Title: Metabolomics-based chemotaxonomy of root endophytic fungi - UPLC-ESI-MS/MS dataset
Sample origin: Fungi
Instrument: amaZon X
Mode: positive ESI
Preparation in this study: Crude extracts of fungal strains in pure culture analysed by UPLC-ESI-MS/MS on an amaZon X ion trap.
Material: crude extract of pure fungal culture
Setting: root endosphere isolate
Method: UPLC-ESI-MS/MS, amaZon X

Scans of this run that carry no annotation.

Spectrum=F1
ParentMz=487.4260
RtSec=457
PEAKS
185.103 (4)
215.074 (6)
245.073 (31)
246.074 (4)
267.059 (11)
305.093 (8)
306.076 (11)
327.080 (84)
387.070 (100)
467.196 (4)
469.275 (3)
//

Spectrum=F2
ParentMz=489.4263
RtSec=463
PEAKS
245.079 (13)
267.044 (13)
327.063 (77)
328.113 (18)
387.078 (100)
388.043 (16)
388.999 (3)
//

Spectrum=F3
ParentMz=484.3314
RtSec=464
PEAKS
154.046 (5)
157.030 (6)
165.998 (6)
169.133 (17)
173.126 (8)
185.102 (45)
187.057 (5)
197.037 (29)
199.021 (10)
203.070 (7)
215.056 (48)
227.098 (14)
228.085 (7)
233.063 (24)
245.049 (60)
257.128 (25)
287.056 (9)
305.066 (100)
306.079 (13)
364.213 (7)
365.118 (13)
450.201 (5)
//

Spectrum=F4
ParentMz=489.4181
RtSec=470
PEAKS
245.084 (19)
267.032 (11)
327.077 (79)
328.071 (13)
387.088 (100)
388.073 (17)
//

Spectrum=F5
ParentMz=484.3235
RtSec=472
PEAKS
157.111 (9)
169.089 (18)
185.116 (39)
187.111 (7)
197.102 (24)
199.072 (11)
203.103 (7)
215.081 (46)
227.113 (18)
233.044 (9)
245.044 (58)
257.063 (21)
275.091 (11)
287.122 (7)
305.083 (100)
306.088 (18)
364.443 (7)
365.078 (13)
407.155 (8)
449.163 (11)
466.758 (7)
467.109 (20)
//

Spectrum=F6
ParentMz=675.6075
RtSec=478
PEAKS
528.308 (9)
529.380 (5)
534.276 (3)
544.403 (3)
585.313 (31)
586.293 (8)
603.304 (11)
613.323 (14)
614.315 (6)
629.401 (20)
630.447 (10)
631.299 (100)
632.305 (38)
633.303 (6)
639.277 (8)
647.343 (19)
648.351 (5)
657.347 (84)
658.311 (26)
659.393 (6)
//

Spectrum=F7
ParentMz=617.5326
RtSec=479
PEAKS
181.092 (11)
209.078 (19)
210.126 (3)
213.116 (3)
293.920 (5)
294.166 (6)
296.142 (9)
322.174 (90)
323.130 (22)
392.277 (7)
393.207 (31)
394.061 (3)
394.252 (5)
409.226 (14)
421.205 (100)
422.196 (15)
//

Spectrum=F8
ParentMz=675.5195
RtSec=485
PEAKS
493.306 (5)
494.275 (4)
495.345 (6)
528.326 (8)
529.316 (6)
534.267 (4)
585.350 (28)
586.323 (13)
603.339 (9)
604.370 (5)
613.329 (16)
629.378 (16)
630.365 (8)
631.306 (100)
632.261 (33)
633.307 (5)
639.317 (8)
640.352 (4)
647.363 (16)
657.330 (78)
658.336 (21)
659.343 (6)
//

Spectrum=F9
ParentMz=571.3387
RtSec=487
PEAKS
511.033 (29)
512.027 (11)
539.001 (19)
540.030 (6)
540.979 (9)
556.005 (100)
556.984 (32)
558.009 (7)
//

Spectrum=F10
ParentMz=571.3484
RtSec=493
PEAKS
511.013 (31)
512.034 (13)
513.015 (4)
538.994 (18)
539.953 (8)
541.005 (8)
555.988 (100)
556.990 (39)
557.993 (8)
//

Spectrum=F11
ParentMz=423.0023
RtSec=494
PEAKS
141.071 (15)
142.117 (15)
155.041 (21)
157.061 (96)
158.180 (19)
169.035 (62)
171.067 (14)
183.099 (35)
185.073 (11)
194.999 (19)
195.141 (11)
196.067 (12)
197.116 (19)
209.031 (15)
223.119 (10)
247.081 (13)
249.130 (38)
251.100 (100)
279.257 (13)
369.077 (9)
403.248 (22)
405.347 (12)
//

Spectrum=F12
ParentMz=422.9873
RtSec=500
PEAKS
155.110 (32)
157.047 (43)
169.087 (28)
195.060 (51)
198.095 (15)
249.044 (15)
251.126 (82)
265.085 (22)
267.068 (21)
281.996 (20)
283.137 (16)
307.144 (21)
336.225 (19)
349.165 (15)
380.049 (100)
381.077 (23)
385.201 (17)
387.249 (18)
403.245 (32)
404.137 (35)
405.307 (91)
406.219 (29)
//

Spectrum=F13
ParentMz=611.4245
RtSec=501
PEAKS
196.992 (78)
287.053 (42)
339.053 (51)
349.147 (85)
434.429 (47)
449.215 (97)
451.304 (77)
458.971 (85)
507.241 (41)
511.773 (46)
525.267 (56)
547.023 (48)
549.959 (69)
576.195 (51)
577.863 (65)
578.934 (100)
579.912 (44)
581.324 (40)
582.773 (51)
592.012 (81)
593.290 (88)
595.274 (95)
//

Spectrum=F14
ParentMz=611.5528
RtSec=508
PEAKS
297.014 (30)
320.940 (33)
321.878 (50)
336.056 (92)
337.001 (52)
369.978 (35)
395.240 (32)
413.311 (29)
434.418 (29)
450.275 (100)
495.347 (28)
514.176 (39)
550.202 (81)
551.005 (66)
553.052 (44)
564.542 (29)
577.899 (69)
578.217 (61)
578.990 (69)
592.232 (79)
592.994 (83)
594.130 (74)
//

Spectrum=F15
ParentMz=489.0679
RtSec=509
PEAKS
245.026 (10)
246.099 (5)
267.055 (8)
301.224 (5)
327.088 (74)
328.113 (16)
341.148 (6)
387.068 (100)
388.147 (19)
392.232 (4)
427.327 (4)
429.232 (3)
433.173 (4)
433.472 (4)
451.258 (16)
452.264 (5)
453.130 (5)
454.244 (5)
469.291 (34)
470.321 (13)
471.230 (13)
472.281 (8)
//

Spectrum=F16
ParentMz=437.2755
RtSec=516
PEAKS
283.175 (9)
291.189 (6)
293.207 (9)
297.084 (6)
303.100 (100)
304.053 (17)
307.175 (6)
311.174 (16)
313.224 (6)
321.254 (6)
323.176 (7)
353.197 (6)
376.243 (7)
377.318 (7)
379.252 (9)
391.229 (6)
401.237 (12)
407.192 (9)
417.294 (27)
418.251 (14)
419.342 (42)
420.253 (14)
//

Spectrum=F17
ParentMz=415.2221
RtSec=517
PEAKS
117.072 (3)
119.100 (100)
120.109 (7)
127.058 (5)
133.085 (17)
151.071 (3)
247.041 (9)
259.083 (5)
277.067 (13)
279.104 (6)
295.056 (24)
397.143 (13)
//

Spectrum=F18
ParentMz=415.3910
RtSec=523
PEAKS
117.075 (4)
119.095 (100)
120.118 (9)
127.101 (8)
133.108 (20)
246.963 (8)
258.986 (3)
277.017 (15)
279.059 (9)
295.061 (19)
396.325 (3)
397.114 (21)
398.109 (3)
//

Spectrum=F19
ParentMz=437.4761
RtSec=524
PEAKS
159.141 (13)
241.035 (10)
243.119 (11)
299.125 (11)
303.094 (55)
309.207 (13)
311.224 (11)
323.158 (87)
337.158 (14)
351.176 (18)
353.206 (13)
355.207 (25)
365.193 (19)
385.246 (11)
395.258 (13)
401.263 (22)
403.335 (12)
409.241 (13)
418.292 (19)
419.296 (100)
420.281 (43)
421.258 (71)
//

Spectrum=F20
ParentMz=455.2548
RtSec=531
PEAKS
227.193 (5)
267.181 (14)
281.207 (13)
293.199 (8)
307.237 (12)
315.205 (5)
325.188 (11)
326.189 (4)
329.203 (10)
335.267 (4)
361.260 (10)
379.241 (6)
401.289 (10)
407.251 (7)
417.277 (7)
419.288 (22)
420.320 (8)
435.292 (25)
436.271 (12)
437.315 (100)
438.310 (27)
439.318 (5)
//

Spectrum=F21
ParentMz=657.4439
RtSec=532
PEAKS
202.964 (100)
203.967 (6)
226.991 (6)
475.230 (17)
476.201 (8)
477.293 (40)
478.355 (11)
493.300 (6)
495.264 (21)
496.319 (7)
508.834 (5)
580.459 (9)
583.121 (6)
597.085 (9)
597.937 (23)
599.255 (6)
619.934 (51)
620.927 (17)
625.300 (6)
634.647 (7)
638.184 (11)
655.799 (11)
//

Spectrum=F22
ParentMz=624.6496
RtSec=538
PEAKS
267.233 (5)
270.182 (5)
294.187 (16)
295.177 (18)
298.159 (6)
312.193 (9)
409.156 (7)
419.196 (9)
420.242 (14)
421.265 (7)
464.288 (100)
465.265 (19)
467.113 (8)
481.244 (19)
509.275 (5)
511.197 (18)
565.287 (9)
566.268 (7)
592.263 (56)
593.258 (43)
594.280 (25)
596.277 (18)
//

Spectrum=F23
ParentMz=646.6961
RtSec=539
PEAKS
373.143 (15)
402.223 (6)
415.195 (20)
416.260 (5)
429.222 (13)
431.321 (5)
458.249 (11)
486.239 (35)
487.231 (6)
501.183 (5)
502.222 (15)
503.247 (5)
516.235 (7)
544.215 (22)
545.233 (9)
572.247 (9)
587.304 (6)
615.270 (100)
616.264 (79)
617.264 (30)
618.298 (14)
627.180 (7)
//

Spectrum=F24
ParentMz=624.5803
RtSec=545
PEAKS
267.165 (7)
294.178 (23)
295.127 (17)
310.255 (9)
349.116 (11)
419.243 (6)
420.273 (25)
464.256 (100)
465.241 (24)
467.191 (7)
477.242 (6)
481.284 (16)
482.259 (7)
511.204 (14)
564.233 (7)
565.221 (14)
566.334 (13)
592.251 (66)
593.258 (39)
594.226 (21)
596.270 (22)
606.201 (13)
//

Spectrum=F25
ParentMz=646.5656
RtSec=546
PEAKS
402.193 (15)
415.211 (18)
429.235 (16)
458.176 (18)
486.185 (36)
487.263 (17)
501.317 (9)
502.129 (10)
503.172 (11)
544.245 (33)
560.415 (9)
567.143 (8)
570.031 (15)
572.293 (9)
586.157 (17)
615.241 (94)
616.242 (100)
617.252 (42)
618.347 (15)
627.448 (12)
629.248 (14)
630.325 (11)
//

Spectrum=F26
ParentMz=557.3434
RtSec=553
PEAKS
513.095 (7)
525.029 (42)
526.006 (40)
527.043 (12)
539.039 (100)
540.021 (32)
541.032 (8)
//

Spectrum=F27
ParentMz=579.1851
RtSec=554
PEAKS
531.037 (18)
531.997 (6)
546.967 (5)
548.000 (100)
548.961 (59)
549.981 (13)
560.956 (9)
//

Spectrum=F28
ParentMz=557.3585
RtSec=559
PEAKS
513.057 (6)
525.041 (40)
526.076 (37)
527.040 (10)
539.034 (100)
540.034 (31)
541.026 (5)
//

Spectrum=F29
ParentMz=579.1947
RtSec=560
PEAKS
531.030 (14)
531.967 (4)
547.015 (6)
548.004 (100)
548.994 (53)
549.978 (14)
561.053 (8)
//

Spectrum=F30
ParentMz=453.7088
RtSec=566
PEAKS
209.154 (7)
263.223 (10)
281.196 (9)
283.190 (29)
295.182 (13)
299.166 (51)
311.232 (8)
313.188 (17)
325.278 (8)
327.211 (28)
337.202 (13)
341.199 (13)
355.234 (13)
365.234 (11)
399.285 (14)
417.283 (39)
418.314 (12)
419.300 (9)
434.273 (7)
435.278 (100)
436.270 (30)
437.289 (18)
//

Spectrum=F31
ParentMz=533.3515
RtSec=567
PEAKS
255.180 (15)
299.208 (14)
377.208 (19)
391.240 (16)
401.135 (17)
405.303 (13)
417.312 (64)
418.301 (33)
419.253 (24)
435.304 (84)
436.297 (34)
451.326 (27)
452.349 (16)
453.290 (100)
454.318 (17)
471.311 (89)
472.304 (24)
513.261 (32)
514.250 (29)
515.213 (94)
516.182 (22)
517.242 (15)
//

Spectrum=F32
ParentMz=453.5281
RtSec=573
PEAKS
175.108 (6)
187.143 (68)
188.115 (18)
189.064 (6)
197.076 (11)
199.143 (5)
201.085 (5)
212.122 (37)
213.123 (13)
225.086 (9)
226.083 (12)
227.117 (19)
239.143 (6)
283.183 (7)
297.200 (10)
337.197 (5)
355.187 (100)
356.190 (19)
357.204 (7)
417.239 (5)
435.291 (25)
436.299 (10)
//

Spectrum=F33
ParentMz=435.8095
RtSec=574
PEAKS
199.102 (9)
265.211 (13)
307.159 (18)
311.175 (14)
321.202 (11)
323.215 (11)
329.122 (9)
333.211 (11)
335.240 (10)
345.209 (11)
349.212 (9)
351.189 (11)
363.241 (12)
365.168 (10)
379.223 (12)
393.156 (10)
399.236 (17)
401.277 (10)
407.298 (11)
417.256 (100)
418.265 (35)
419.261 (32)
//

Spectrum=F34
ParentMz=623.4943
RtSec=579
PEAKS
369.118 (38)
370.365 (9)
423.184 (100)
424.225 (15)
425.295 (10)
441.142 (18)
442.147 (10)
477.184 (39)
477.338 (6)
495.181 (40)
496.172 (11)
551.215 (91)
552.102 (8)
555.588 (5)
569.163 (57)
570.155 (26)
571.160 (12)
576.277 (11)
604.125 (14)
605.095 (12)
612.334 (5)
612.557 (7)
//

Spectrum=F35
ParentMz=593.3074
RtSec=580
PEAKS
293.167 (15)
311.211 (12)
312.250 (3)
339.181 (4)
351.229 (4)
375.341 (5)
387.233 (4)
391.355 (4)
417.296 (30)
418.288 (7)
435.307 (38)
436.317 (9)
437.236 (6)
453.358 (6)
477.262 (12)
478.283 (6)
495.295 (100)
496.302 (26)
533.226 (20)
534.260 (9)
//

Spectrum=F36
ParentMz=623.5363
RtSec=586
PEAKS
203.026 (27)
369.114 (42)
423.138 (98)
424.226 (31)
425.290 (32)
447.291 (28)
469.088 (26)
477.214 (58)
495.253 (30)
525.335 (22)
542.122 (24)
551.216 (100)
564.093 (33)
569.162 (90)
577.042 (22)
587.944 (24)
594.261 (31)
605.166 (37)
606.052 (35)
607.296 (22)
610.035 (23)
613.071 (27)
//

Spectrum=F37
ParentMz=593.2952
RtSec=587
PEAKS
293.161 (11)
311.224 (10)
339.143 (9)
343.168 (8)
387.202 (10)
391.191 (7)
393.214 (8)
405.251 (8)
417.256 (20)
418.273 (12)
435.284 (38)
436.326 (10)
437.272 (7)
453.373 (6)
477.209 (10)
494.297 (9)
495.247 (100)
496.264 (37)
512.218 (6)
533.180 (25)
575.177 (11)
577.239 (46)
//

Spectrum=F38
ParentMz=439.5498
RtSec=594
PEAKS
229.171 (3)
267.220 (13)
269.179 (5)
279.190 (3)
281.212 (8)
291.212 (5)
297.149 (4)
299.157 (6)
307.256 (9)
309.206 (12)
313.152 (5)
347.249 (3)
403.312 (24)
404.308 (8)
421.329 (100)
422.362 (32)
423.329 (5)
//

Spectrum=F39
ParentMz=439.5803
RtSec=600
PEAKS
211.112 (4)
255.153 (4)
267.211 (10)
281.189 (11)
282.139 (4)
291.119 (3)
293.197 (6)
297.212 (8)
299.235 (4)
307.162 (10)
309.192 (5)
313.198 (6)
325.220 (4)
355.221 (6)
395.298 (5)
403.321 (24)
404.450 (5)
405.315 (6)
420.317 (10)
421.304 (100)
422.300 (25)
423.316 (6)
//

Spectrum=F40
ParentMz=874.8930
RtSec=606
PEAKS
391.175 (5)
406.171 (5)
434.187 (12)
435.177 (6)
534.209 (15)
535.197 (6)
548.193 (8)
551.196 (46)
552.256 (8)
565.234 (16)
566.225 (4)
761.403 (6)
768.396 (8)
769.364 (6)
775.443 (10)
786.440 (5)
838.460 (6)
839.455 (17)
840.410 (8)
856.508 (100)
857.448 (79)
858.393 (16)
//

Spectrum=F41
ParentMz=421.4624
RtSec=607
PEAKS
146.949 (7)
181.081 (9)
251.136 (7)
267.320 (7)
279.172 (15)
281.181 (12)
282.178 (7)
293.228 (6)
295.178 (10)
297.042 (13)
309.155 (7)
321.111 (33)
323.234 (40)
324.192 (9)
337.203 (16)
351.288 (11)
365.254 (12)
377.211 (8)
402.255 (9)
403.289 (100)
404.287 (39)
405.273 (13)
//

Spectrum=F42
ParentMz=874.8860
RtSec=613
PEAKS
271.095 (5)
406.199 (6)
434.155 (12)
452.261 (5)
477.204 (4)
534.190 (8)
548.237 (23)
551.237 (13)
565.229 (33)
566.214 (7)
743.503 (5)
744.401 (5)
761.427 (16)
768.381 (11)
769.362 (4)
786.404 (5)
838.454 (6)
839.453 (21)
840.379 (5)
856.522 (100)
857.453 (86)
858.477 (22)
//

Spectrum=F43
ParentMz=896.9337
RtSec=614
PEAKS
558.382 (9)
588.282 (12)
620.258 (23)
634.383 (13)
737.407 (18)
738.473 (11)
751.489 (14)
753.378 (11)
754.426 (15)
765.390 (15)
783.396 (100)
784.403 (34)
797.419 (86)
798.448 (35)
834.425 (21)
835.595 (12)
848.527 (12)
852.450 (44)
853.401 (23)
877.458 (25)
878.501 (77)
879.439 (38)
//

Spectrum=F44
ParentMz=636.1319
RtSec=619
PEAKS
321.183 (4)
419.291 (15)
420.356 (5)
421.324 (10)
437.314 (12)
438.350 (6)
439.334 (100)
440.357 (23)
441.361 (5)
//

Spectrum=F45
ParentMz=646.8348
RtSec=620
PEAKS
201.128 (16)
229.114 (11)
247.076 (100)
270.119 (11)
275.256 (56)
276.268 (12)
313.344 (16)
331.256 (41)
349.303 (12)
400.212 (26)
467.367 (14)
485.057 (20)
485.304 (23)
486.275 (17)
487.306 (26)
492.327 (19)
568.235 (17)
600.308 (19)
602.323 (35)
628.256 (100)
629.304 (15)
630.340 (33)
//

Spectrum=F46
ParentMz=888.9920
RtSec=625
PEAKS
405.216 (5)
406.177 (7)
423.167 (5)
434.180 (18)
466.283 (4)
548.227 (27)
549.235 (9)
565.220 (47)
566.255 (19)
729.419 (4)
757.434 (8)
758.344 (4)
775.391 (19)
775.504 (3)
776.389 (9)
782.261 (4)
783.310 (6)
853.443 (19)
854.451 (10)
870.497 (100)
871.456 (73)
872.466 (13)
//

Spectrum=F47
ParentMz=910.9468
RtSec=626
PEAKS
588.374 (9)
589.389 (4)
616.364 (5)
634.330 (23)
635.328 (11)
751.448 (10)
752.428 (4)
753.429 (22)
754.410 (11)
779.431 (13)
780.409 (11)
797.447 (100)
798.403 (44)
799.360 (7)
848.589 (5)
849.583 (4)
866.483 (43)
867.494 (21)
868.416 (4)
892.483 (36)
893.484 (20)
894.489 (8)
//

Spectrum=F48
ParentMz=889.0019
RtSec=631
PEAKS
405.261 (3)
406.149 (6)
423.229 (3)
434.138 (12)
530.230 (3)
547.268 (5)
548.211 (24)
549.229 (7)
565.241 (48)
566.236 (14)
757.448 (6)
758.361 (5)
775.439 (14)
776.379 (4)
782.328 (10)
783.362 (4)
852.433 (3)
853.492 (20)
854.476 (10)
870.509 (100)
871.452 (74)
872.383 (8)
//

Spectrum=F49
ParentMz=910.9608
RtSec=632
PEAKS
588.312 (12)
616.324 (8)
634.323 (29)
635.319 (9)
751.491 (18)
753.423 (23)
754.418 (16)
779.435 (16)
780.346 (10)
781.438 (6)
797.401 (100)
798.445 (50)
799.452 (10)
818.281 (6)
828.334 (11)
829.394 (11)
848.436 (6)
866.484 (62)
867.530 (29)
892.499 (43)
893.493 (29)
894.493 (14)
//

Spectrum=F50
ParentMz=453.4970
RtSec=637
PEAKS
181.085 (6)
265.203 (8)
295.225 (8)
299.179 (5)
311.179 (8)
313.180 (6)
323.212 (9)
325.252 (9)
327.213 (6)
337.167 (5)
373.227 (13)
375.227 (10)
389.247 (7)
399.335 (8)
405.302 (7)
417.299 (40)
418.234 (14)
425.347 (7)
434.245 (12)
435.264 (100)
436.290 (31)
437.314 (12)
//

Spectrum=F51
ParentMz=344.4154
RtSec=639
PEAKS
102.082 (51)
120.106 (100)
121.118 (4)
282.346 (3)
298.241 (3)
300.317 (76)
301.371 (14)
324.333 (5)
//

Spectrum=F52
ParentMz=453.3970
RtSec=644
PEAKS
297.155 (7)
301.150 (48)
302.187 (7)
325.138 (8)
327.203 (40)
328.210 (8)
329.161 (14)
341.259 (8)
355.264 (9)
365.183 (9)
399.274 (10)
405.240 (14)
407.347 (9)
415.278 (7)
417.277 (38)
418.277 (14)
423.279 (10)
433.299 (22)
434.316 (11)
435.272 (100)
436.279 (28)
437.276 (11)
//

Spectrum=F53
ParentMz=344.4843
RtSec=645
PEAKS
101.873 (10)
102.118 (46)
120.078 (65)
157.051 (9)
184.235 (58)
186.223 (100)
187.158 (17)
200.059 (7)
202.201 (25)
203.227 (13)
240.210 (47)
242.146 (8)
251.214 (17)
282.183 (10)
286.959 (7)
298.210 (6)
300.022 (8)
300.286 (76)
311.180 (17)
325.279 (18)
334.053 (14)
342.297 (22)
//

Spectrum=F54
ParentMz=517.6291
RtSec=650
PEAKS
165.168 (6)
221.108 (7)
235.170 (6)
267.182 (8)
275.168 (9)
281.232 (7)
309.235 (22)
339.077 (10)
375.297 (7)
379.152 (16)
391.082 (17)
392.201 (6)
393.159 (13)
401.256 (17)
402.318 (11)
419.291 (44)
420.297 (11)
433.186 (8)
437.290 (100)
438.280 (26)
439.350 (11)
461.203 (24)
//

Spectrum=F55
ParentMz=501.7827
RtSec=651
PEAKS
149.144 (6)
225.081 (6)
249.125 (9)
267.196 (7)
275.101 (9)
279.214 (6)
293.164 (24)
295.181 (9)
321.248 (12)
331.188 (6)
363.247 (13)
377.102 (7)
401.252 (29)
402.298 (7)
404.436 (8)
405.365 (8)
419.323 (100)
420.314 (34)
421.311 (12)
423.274 (9)
445.181 (8)
483.248 (6)
//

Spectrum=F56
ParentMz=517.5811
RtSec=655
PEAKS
249.148 (10)
267.232 (10)
307.219 (12)
309.269 (23)
319.170 (9)
339.062 (11)
363.195 (10)
367.116 (11)
379.097 (23)
391.133 (15)
393.146 (16)
401.318 (28)
407.102 (9)
419.289 (36)
420.235 (17)
421.250 (11)
433.190 (9)
437.318 (100)
438.275 (31)
447.169 (12)
461.224 (23)
462.146 (9)
//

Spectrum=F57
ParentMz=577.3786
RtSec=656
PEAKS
393.172 (4)
401.303 (6)
419.350 (14)
420.289 (5)
517.253 (100)
518.223 (33)
//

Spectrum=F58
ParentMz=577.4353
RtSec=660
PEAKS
393.136 (4)
401.281 (5)
419.324 (14)
420.272 (3)
517.259 (100)
518.252 (29)
//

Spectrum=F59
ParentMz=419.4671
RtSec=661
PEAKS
195.135 (13)
209.137 (16)
263.204 (15)
267.175 (20)
269.191 (15)
277.150 (24)
293.171 (20)
294.136 (12)
295.189 (22)
305.172 (28)
306.263 (13)
307.208 (28)
319.214 (48)
320.205 (17)
321.223 (26)
331.219 (16)
349.189 (14)
363.176 (48)
375.287 (50)
377.256 (29)
401.289 (100)
402.329 (35)
//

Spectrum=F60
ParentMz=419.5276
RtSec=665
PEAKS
249.112 (13)
251.139 (13)
267.133 (14)
275.088 (12)
277.169 (29)
283.160 (16)
293.133 (14)
295.169 (17)
303.197 (10)
305.206 (21)
307.212 (15)
309.141 (11)
319.240 (33)
320.218 (11)
321.188 (13)
349.241 (15)
363.269 (32)
375.259 (34)
376.301 (13)
377.237 (22)
401.329 (100)
402.275 (33)
//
